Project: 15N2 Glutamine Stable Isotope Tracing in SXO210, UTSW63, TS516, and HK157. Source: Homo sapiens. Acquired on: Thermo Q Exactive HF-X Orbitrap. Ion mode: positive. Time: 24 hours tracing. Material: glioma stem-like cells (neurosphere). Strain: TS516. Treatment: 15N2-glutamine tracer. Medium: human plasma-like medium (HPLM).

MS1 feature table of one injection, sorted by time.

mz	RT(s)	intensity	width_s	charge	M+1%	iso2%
72.044	846	3.0e4	56	-	-	-
169.133	846	2.8e4	29	-	-	-
85.051	846	2.6e4	26	-	-	-
188.038	846	2.6e4	15	-	-	-
105.074	846	2.2e4	13	-	-	-
570.788	847	5.7e4	49	-	-	-
197.016	847	4.7e4	16	-	-	-
118.065	847	3.7e4	23	-	-	-
117.065	847	3.6e4	30	-	-	-
542.813	847	3.3e4	47	-	-	-
148.060	847	3.0e4	8	-	-	-
195.087	847	3.0e4	12	-	-	-
159.112	847	2.6e4	13	-	-	-
239.094	849	2.0e5	255	-	-	-
293.003	849	9.3e4	33	-	-	-
572.825	849	8.0e4	51	-	-	-
484.826	849	6.2e4	76	-	-	-
220.966	849	5.6e4	47	-	-	-
202.068	849	4.3e4	51	-	-	-
299.060	849	4.2e4	33	-	-	-
158.165	849	3.2e4	21	-	-	-
122.088	849	2.7e4	36	-	-	-
818.728	849	2.6e4	26	-	-	-
115.094	849	2.3e4	12	-	-	-
110.071	849	2.1e4	9	-	-	-
355.010	849	2.1e4	13	-	-	-
75.055	850	2.9e5	12	-	-	-
97.039	850	6.4e4	41	-	-	-
190.071	850	4.2e4	15	-	-	-
90.074	850	4.2e4	7	-	-	-
338.907	850	3.9e4	35	-	-	-
168.945	850	3.0e4	34	-	-	-
480.850	850	2.6e4	23	-	-	-
225.060	850	2.3e4	15	-	-	-
149.059	850	2.3e4	32	-	-	-
122.083	851	7.7e4	30	-	-	-
219.026	851	5.1e4	34	-	-	-
260.906	851	3.2e4	23	-	-	-
274.943	851	3.0e4	27	-	-	-
128.081	851	2.4e4	12	-	-	-
606.365	851	2.2e4	5	-	-	-
358.959	852	6.7e4	123	-	-	-
109.101	852	3.9e4	33	-	-	-
139.050	852	3.3e4	56	-	-	-
184.073	852	3.2e4	22	-	-	-
588.798	852	3.2e4	74	-	-	-
156.990	852	2.7e4	6	-	-	-
692.771	852	2.5e4	14	-	-	-
338.935	852	2.1e4	5	-	-	-
402.178	853	1.7e5	126	1	24	20
179.060	853	1.6e5	89	-	-	-
203.060	853	1.1e5	87	-	-	-
359.027	853	7.9e4	41	-	-	-
412.887	853	4.2e4	76	-	-	-
331.943	853	4.2e4	79	-	-	-
337.941	853	3.2e4	33	-	-	-
294.917	853	3.1e4	19	-	-	-
204.098	853	2.9e4	23	-	-	-
454.857	853	2.9e4	26	-	-	-
318.932	853	2.8e4	8	-	-	-
180.903	853	2.6e4	28	-	-	-
209.012	853	2.5e4	11	-	-	-
200.102	853	2.2e4	12	-	-	-
110.060	854	3.9e4	52	-	-	-
419.313	854	3.3e4	13	-	-	-
89.107	854	3.1e4	47	-	-	-
690.732	854	2.7e4	13	-	-	-
365.206	854	2.1e4	15	-	-	-
86.060	856	1.6e5	356	-	-	-
203.052	856	1.4e5	53	-	-	-
385.151	856	9.9e4	192	-	-	-
346.981	856	6.5e4	103	-	-	-
187.126	856	4.9e4	29	-	-	-
222.087	856	3.2e4	21	-	-	-
171.132	856	3.0e4	39	-	-	-
722.741	856	2.9e4	12	-	-	-
223.000	856	2.2e4	9	-	-	-
205.047	857	1.3e5	87	-	-	-
74.097	857	8.4e4	12	-	-	-
88.112	857	6.3e4	108	-	-	-
195.122	857	3.0e4	40	-	-	-
185.987	857	3.0e4	63	-	-	-
239.148	857	2.8e4	9	-	-	-
373.954	857	2.6e4	19	-	-	-
470.841	857	2.4e4	12	-	-	-
393.946	858	2.1e5	96	-	-	-
223.063	858	1.7e5	215	-	-	-
554.814	858	6.9e4	50	-	-	-
265.007	858	5.5e4	42	-	-	-
251.054	858	4.1e4	16	-	-	-
526.811	858	3.5e4	84	-	-	-
319.930	858	2.9e4	16	-	-	-
194.997	858	2.4e4	28	-	-	-
95.085	859	7.9e4	43	-	-	-
126.055	859	6.2e4	34	-	-	-
233.967	859	5.3e4	26	-	-	-
281.050	859	3.2e4	63	-	-	-
438.883	859	3.0e4	23	-	-	-
371.117	859	2.9e4	20	-	-	-
193.133	859	2.5e4	11	-	-	-
134.081	859	2.3e4	20	-	-	-
476.795	859	2.2e4	23	-	-	-
150.112	860	3.4e5	77	-	-	-
112.086	860	1.8e5	324	-	-	-
311.943	860	1.2e5	81	1	20	-
314.916	860	1.1e5	130	-	-	-
213.097	860	1.1e5	28	-	-	-
317.987	860	7.6e4	82	-	-	-
146.081	860	5.9e4	43	-	-	-
119.081	860	5.7e4	45	-	-	-
274.993	860	5.3e4	14	-	-	-
552.832	860	4.9e4	58	-	-	-
77.071	860	4.8e4	12	-	-	-
434.866	860	3.4e4	30	-	-	-
215.026	860	3.0e4	33	-	-	-
108.044	860	2.9e4	25	-	-	-
158.921	860	2.8e4	14	-	-	-
157.097	860	2.7e4	69	-	-	-
297.099	860	2.6e4	7	-	-	-
107.085	860	2.2e4	11	-	-	-
390.875	861	2.9e5	171	-	-	-
351.936	861	1.8e5	124	-	-	-
313.142	861	1.5e5	350	-	-	-
161.049	861	1.4e5	78	-	-	-
298.993	861	1.2e5	99	-	-	-
74.060	861	1.0e5	51	-	-	-
248.034	861	9.7e4	34	-	-	-
392.873	861	6.6e4	37	-	-	-
470.850	861	5.5e4	89	-	-	-
335.014	861	5.0e4	37	-	-	-
470.787	861	4.9e4	33	-	-	-
376.837	861	4.8e4	42	-	-	-
418.891	861	4.4e4	43	-	-	-
668.813	861	3.8e4	44	-	-	-
145.007	861	3.5e4	27	-	-	-
311.133	861	3.5e4	26	-	-	-
299.942	861	3.4e4	14	-	-	-
240.094	861	3.3e4	14	-	-	-
144.982	861	3.1e4	41	-	-	-
395.943	861	2.7e4	22	-	-	-
411.918	861	2.5e4	18	-	-	-
178.035	861	2.5e4	13	-	-	-
121.101	861	2.3e4	18	-	-	-
786.781	861	2.1e4	21	-	-	-
75.055	863	2.5e5	19	-	-	-
258.021	863	1.1e5	96	-	-	-
293.987	863	9.6e4	96	-	-	-
163.017	863	8.4e4	32	-	-	-
180.044	863	5.3e4	48	-	-	-
394.946	863	4.8e4	9	-	-	-
180.086	863	4.5e4	12	-	-	-
100.039	863	4.0e4	48	-	-	-
186.038	863	3.2e4	14	-	-	-
186.081	863	3.1e4	15	-	-	-
222.054	863	2.5e4	19	-	-	-
188.175	863	2.5e4	13	-	-	-
545.996	863	2.1e4	12	-	-	-
275.977	864	1.9e5	117	-	-	-
263.081	864	3.1e4	25	-	-	-
393.907	864	2.8e4	15	-	-	-
456.810	864	2.4e4	9	-	-	-
149.023	865	3.6e5	43	-	-	-
137.132	865	1.8e5	152	-	-	-
237.115	865	6.6e4	12	-	-	-
194.102	865	4.4e4	15	-	-	-
690.793	865	4.2e4	19	-	-	-
163.037	865	3.4e4	13	-	-	-
206.066	865	3.1e4	41	-	-	-
466.138	865	2.8e4	30	-	-	-
188.038	865	2.7e4	9	-	-	-
307.017	866	5.5e4	37	-	-	-
146.925	866	4.2e4	7	-	-	-
356.891	866	3.2e4	16	-	-	-
276.976	866	2.8e4	8	-	-	-
167.106	866	2.5e4	12	-	-	-
144.023	867	1.9e5	115	-	-	-
368.894	867	7.3e4	36	-	-	-
185.050	867	5.0e4	12	-	-	-
394.874	867	4.6e4	19	-	-	-
224.062	867	4.1e4	19	-	-	-
195.087	867	3.4e4	8	-	-	-
112.075	867	3.0e4	32	-	-	-
120.065	867	2.9e4	14	-	-	-
370.120	867	2.8e4	28	-	-	-
185.987	867	2.7e4	8	-	-	-
353.933	867	2.5e4	22	-	-	-
328.159	867	2.3e4	8	-	-	-
313.112	867	2.2e4	9	-	-	-
240.010	868	2.7e5	129	-	-	-
225.042	868	1.1e5	74	-	-	-
224.834	868	7.1e4	7	-	-	-
122.056	868	5.9e4	8	-	-	-
336.943	868	3.4e4	7	-	-	-
132.084	868	2.6e4	8	-	-	-
826.713	868	2.5e4	12	-	-	-
167.048	868	2.3e4	16	-	-	-
88.021	868	2.2e4	11	-	-	-
257.037	870	1.1e5	94	-	-	-
221.070	870	3.4e4	6	-	-	-
159.112	870	2.8e4	15	-	-	-
141.065	870	2.3e4	10	-	-	-
372.070	870	2.1e4	8	-	-	-
114.073	881	2.0e5	6	-	-	-
149.044	881	1.2e5	5	-	-	-
124.086	882	9.3e4	9	-	-	-
81.070	885	2.4e5	6	-	-	-
122.081	887	2.8e5	8	-	-	-
123.079	887	3.3e4	12	-	-	-
145.007	888	4.1e4	7	-	-	-
144.023	888	3.5e4	8	-	-	-
221.077	888	3.4e4	9	-	-	-
120.023	888	2.8e4	6	-	-	-
162.033	889	6.8e4	7	-	-	-
73.046	889	5.6e4	5	-	-	-
760.581	894	2.8e4	8	-	-	-
132.076	895	2.4e5	6	-	-	-
131.046	895	3.1e4	6	-	-	-
148.060	897	2.8e4	8	-	-	-
149.044	899	3.5e5	8	-	-	-
124.087	899	2.6e5	22	-	-	-
122.081	899	2.6e5	8	1	4	-
84.081	899	2.5e5	16	-	-	-
156.076	899	2.4e4	6	-	-	-
221.024	900	4.4e4	7	-	-	-
123.079	901	7.9e4	7	-	-	-
221.077	901	4.8e4	11	-	-	-
224.062	905	5.4e4	13	-	-	-
85.039	905	2.9e4	27	-	-	-
224.066	905	2.7e4	11	-	-	-
73.047	908	1.5e5	15	-	-	-
224.832	908	6.1e4	9	-	-	-
314.112	908	5.2e4	38	-	-	-
87.080	908	3.9e4	9	-	-	-
221.103	908	3.3e4	21	-	-	-
280.120	908	2.7e4	15	-	-	-
135.116	908	2.5e4	12	-	-	-
242.090	908	2.5e4	21	-	-	-
91.057	908	2.2e4	12	-	-	-
298.103	909	4.1e4	14	-	-	-
329.163	909	4.0e4	28	-	-	-
126.055	911	2.1e4	13	-	-	-
221.077	912	9.1e4	26	-	-	-
132.083	912	8.1e4	29	-	-	-
241.097	912	2.9e4	19	-	-	-
299.096	912	2.1e4	19	-	-	-
77.071	913	2.3e4	7	-	-	-
127.039	913	2.3e4	13	-	-	-
163.017	914	1.7e5	13	-	-	-
221.025	914	3.9e4	8	-	-	-
221.066	915	3.0e4	17	-	-	-
266.998	916	4.6e4	29	-	-	-
240.097	918	1.0e5	37	-	-	-
74.060	919	1.0e5	17	-	-	-
93.069	919	6.0e4	26	-	-	-
285.008	919	5.8e4	24	-	-	-
148.065	919	2.3e4	6	-	-	-
372.117	920	6.1e4	15	-	-	-
295.112	920	5.7e4	16	-	-	-
406.172	920	3.2e4	9	-	-	-
297.106	920	2.7e4	12	-	-	-
216.011	920	2.7e4	10	-	-	-
238.114	920	2.4e4	23	-	-	-
221.073	920	2.4e4	7	-	-	-
130.086	921	2.3e4	10	-	-	-
136.061	925	1.9e5	12	-	-	-
140.001	925	5.5e4	12	-	-	-
282.053	925	5.4e4	10	-	-	-
298.081	925	4.7e4	13	-	-	-
240.094	926	3.4e5	50	-	-	-
124.087	926	2.5e5	5	-	-	-
312.132	926	1.7e5	28	-	-	-
121.101	926	1.4e5	16	-	-	-
98.071	926	1.4e5	6	-	-	-
90.073	926	1.2e5	34	-	-	-
329.159	926	1.2e5	9	-	-	-
145.122	926	8.6e4	10	-	-	-
133.085	926	8.6e4	17	-	-	-
262.110	926	6.4e4	12	-	-	-
99.080	926	5.6e4	16	-	-	-
280.120	926	4.5e4	7	-	-	-
241.091	927	2.1e5	48	-	-	-
208.031	927	1.8e5	13	-	-	-
227.021	927	1.7e5	21	-	-	-
388.126	927	1.2e5	27	-	-	-
101.059	927	8.9e4	10	-	-	-
83.049	927	8.5e4	10	-	-	-
74.096	927	8.0e4	6	-	-	-
388.148	927	7.7e4	8	-	-	-
161.096	927	6.8e4	13	-	-	-
98.060	927	5.7e4	9	-	-	-
147.112	927	5.0e4	8	-	-	-
145.018	927	5.0e4	9	-	-	-
184.073	927	4.8e4	28	-	-	-
91.057	927	4.5e4	12	-	-	-
171.137	927	4.4e4	16	-	-	-
77.579	927	2.8e4	21	-	-	-
147.065	928	3.4e5	10	-	-	-
130.049	928	2.5e5	10	-	-	-
143.106	928	2.2e5	10	-	-	-
237.115	928	2.1e5	30	-	-	-
73.047	928	2.0e5	15	-	-	-
84.044	928	1.8e5	10	-	-	-
224.062	928	1.7e5	17	-	-	-
73.065	928	1.6e5	20	-	-	-
313.130	928	1.6e5	9	-	-	-
164.091	928	1.5e5	28	-	-	-
224.832	928	1.5e5	14	-	-	-
283.046	928	1.4e5	10	-	-	-
249.057	928	1.3e5	8	-	-	-
298.098	928	1.2e5	8	-	-	-
83.060	928	1.1e5	9	-	-	-
330.157	928	1.0e5	28	-	-	-
109.101	928	8.8e4	9	-	-	-
75.055	928	7.3e4	10	-	-	-
198.984	928	7.2e4	10	-	-	-
118.068	928	6.8e4	10	-	-	-
121.007	928	6.7e4	7	-	-	-
97.064	928	6.6e4	9	-	-	-
73.065	928	5.7e4	37	-	-	-
210.990	928	4.9e4	21	-	-	-
187.029	928	4.8e4	19	-	-	-
127.111	928	4.5e4	17	-	-	-
103.086	928	4.4e4	9	-	-	-
77.624	928	4.4e4	14	-	-	-
86.042	928	4.1e4	19	-	-	-
107.085	928	3.6e4	21	-	-	-
158.153	928	3.4e4	7	-	-	-
194.117	928	3.1e4	12	-	-	-
113.096	928	3.1e4	13	-	-	-
123.080	928	3.0e4	14	-	-	-
90.091	928	3.0e4	12	-	-	-
145.007	929	3.6e5	10	-	-	-
95.085	929	2.9e5	16	-	-	-
282.049	929	2.5e5	9	-	-	-
297.081	929	2.0e5	20	-	-	-
198.096	929	2.0e5	17	-	-	-
91.054	929	1.8e5	12	-	-	-
210.010	929	1.0e5	8	-	-	-
170.096	929	9.1e4	10	-	-	-
85.028	929	8.1e4	8	-	-	-
224.834	929	7.7e4	15	-	-	-
224.830	929	7.3e4	13	-	-	-
90.037	929	7.2e4	8	-	-	-
250.037	929	6.4e4	9	-	-	-
348.069	929	5.8e4	13	-	-	-
162.075	929	5.1e4	9	-	-	-
250.055	929	5.0e4	10	-	-	-
167.055	929	4.9e4	22	-	-	-
406.172	929	4.5e4	7	-	-	-
373.114	929	4.1e4	17	-	-	-
109.064	929	3.8e4	12	-	-	-
251.094	929	3.4e4	19	-	-	-
77.568	929	3.1e4	16	-	-	-
135.116	929	2.6e4	12	-	-	-
80.049	929	2.4e4	20	-	-	-
313.112	930	3.7e5	37	-	-	-
341.017	930	2.8e5	10	1	31	29
205.028	930	2.4e5	9	-	-	-
136.021	930	1.4e5	10	-	-	-
465.142	930	1.4e5	9	-	-	-
187.037	930	1.1e5	8	-	-	-
79.054	930	1.1e5	26	-	-	-
221.144	930	1.0e5	24	-	-	-
99.055	930	8.2e4	10	-	-	-
151.041	930	7.9e4	10	-	-	-
166.107	930	7.5e4	8	-	-	-
93.069	930	7.0e4	6	-	-	-
238.110	930	7.0e4	9	-	-	-
132.065	930	6.2e4	8	-	-	-
199.180	930	6.0e4	8	-	-	-
300.859	930	5.9e4	8	-	-	-
157.122	930	5.8e4	10	-	-	-
114.066	930	4.7e4	10	-	-	-
111.080	930	4.4e4	8	-	-	-
371.232	930	4.1e4	24	-	-	-
85.064	930	3.9e4	9	-	-	-
72.044	930	3.7e4	16	-	-	-
115.072	930	3.6e4	26	-	-	-
77.071	930	3.3e4	13	-	-	-
88.050	930	3.0e4	13	-	-	-
80.306	930	2.7e4	8	-	-	-
171.148	931	3.1e5	9	-	-	-
88.075	931	2.3e5	10	-	-	-
448.115	931	1.7e5	9	-	-	-
311.943	931	1.4e5	7	-	-	-
221.024	931	1.3e5	8	-	-	-
313.142	931	1.1e5	6	-	-	-
116.070	931	9.9e4	10	-	-	-
150.044	931	9.3e4	9	-	-	-
214.090	931	7.8e4	12	-	-	-
93.021	931	7.7e4	10	-	-	-
102.055	931	7.1e4	12	-	-	-
206.102	931	7.1e4	10	-	-	-
124.024	931	6.2e4	13	-	-	-
301.057	931	4.8e4	16	-	-	-
299.095	931	4.7e4	6	-	-	-
187.126	931	4.4e4	10	-	-	-
205.047	931	4.3e4	9	-	-	-
181.028	931	4.0e4	10	-	-	-
221.102	931	3.0e4	23	-	-	-
